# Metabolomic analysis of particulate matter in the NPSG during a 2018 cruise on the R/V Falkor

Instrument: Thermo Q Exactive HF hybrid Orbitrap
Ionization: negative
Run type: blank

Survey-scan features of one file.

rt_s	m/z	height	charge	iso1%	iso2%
127	144.056	4.3e5	-	-	-
127	196.010	2.4e5	-	-	-
127	119.060	2.3e5	-	-	-
127	150.030	1.7e5	-	-	-
127	61.009	1.6e5	-	-	-
127	120.019	1.5e5	-	-	-
127	163.076	1.4e5	-	-	-
128	215.092	4.7e5	-	-	-
128	171.102	4.0e5	-	-	-
128	393.274	2.3e5	-	-	-
128	187.097	2.0e5	-	-	-
128	229.144	1.5e5	-	-	-
128	299.150	9.2e4	-	-	-
128	293.125	9.2e4	-	-	-
129	74.990	7.6e5	-	-	-
129	289.130	6.9e5	-	-	-
129	305.103	6.4e5	-	-	-
129	259.119	6.3e5	-	-	-
129	185.081	4.2e5	-	-	-
129	291.145	4.2e5	-	-	-
129	237.124	4.1e5	-	-	-
129	335.172	3.7e5	-	-	-
129	217.108	2.7e5	-	-	-
129	199.006	2.6e5	-	-	-
129	183.102	2.2e5	-	-	-
129	275.114	2.2e5	-	-	-
129	157.086	1.8e5	-	-	-
129	392.268	1.6e5	-	-	-
129	391.260	1.5e5	-	-	-
129	303.145	1.5e5	-	-	-
129	61.010	1.4e5	-	-	-
129	217.072	1.3e5	-	-	-
129	365.182	1.0e5	-	-	-
129	151.039	9.4e4	-	-	-
129	363.167	8.8e4	-	-	-
130	92.020	3.9e5	-	-	-
130	219.124	3.2e5	-	-	-
130	93.000	2.8e5	-	-	-
130	93.018	2.7e5	-	-	-
130	317.161	2.6e5	-	-	-
130	245.103	2.6e5	-	-	-
130	233.103	2.3e5	-	-	-
130	173.118	2.3e5	-	-	-
130	97.065	2.0e5	-	-	-
130	143.070	1.9e5	-	-	-
130	227.092	1.7e5	-	-	-
130	199.097	1.6e5	-	-	-
130	155.071	1.6e5	-	-	-
130	169.086	1.3e5	-	-	-
130	243.087	9.9e4	-	-	-
131	203.092	4.6e5	-	-	-
131	161.081	3.9e5	-	-	-
131	201.077	2.9e5	-	-	-
131	287.114	1.5e5	-	-	-
131	261.135	1.3e5	-	-	-
132	190.974	1.4e5	-	-	-
132	166.061	1.3e5	-	-	-
132	247.119	1.3e5	-	-	-
133	275.150	1.2e5	-	-	-
134	148.051	7.6e5	-	-	-
134	190.073	2.6e5	-	-	-
134	96.056	2.3e5	-	-	-
134	146.035	2.0e5	-	-	-
134	228.089	1.6e5	-	-	-
134	188.057	1.3e5	-	-	-
134	164.046	1.2e5	-	-	-
134	158.046	1.2e5	-	-	-
134	185.046	1.2e5	-	-	-
134	140.046	1.2e5	-	-	-
134	102.055	1.2e5	-	-	-
134	199.062	1.2e5	-	-	-
135	105.045	7.9e5	-	-	-
135	130.040	7.7e5	-	-	-
135	121.051	7.2e5	-	-	-
135	131.035	7.2e5	-	-	-
135	134.035	6.9e5	-	-	-
135	163.062	5.5e5	-	-	-
135	157.051	5.5e5	-	-	-
135	159.067	5.3e5	-	-	-
135	60.870	5.3e5	-	-	-
135	133.051	5.1e5	-	-	-
135	147.067	4.2e5	-	-	-
135	175.062	4.1e5	-	-	-
135	144.056	4.0e5	-	-	-
135	198.078	3.4e5	-	-	-
135	146.072	3.3e5	-	-	-
135	90.009	3.3e5	-	-	-
135	173.082	2.8e5	-	-	-
135	160.051	2.7e5	-	-	-
135	213.089	2.5e5	-	-	-
135	191.093	2.2e5	-	-	-
135	225.089	2.2e5	-	-	-
135	210.078	1.9e5	-	-	-
135	164.082	1.8e5	-	-	-
135	174.067	1.6e5	-	-	-
135	156.056	1.5e5	-	-	-
135	204.089	1.5e5	-	-	-
135	200.094	1.5e5	-	-	-
135	169.051	1.2e5	-	-	-
136	136.051	6.1e5	-	-	-
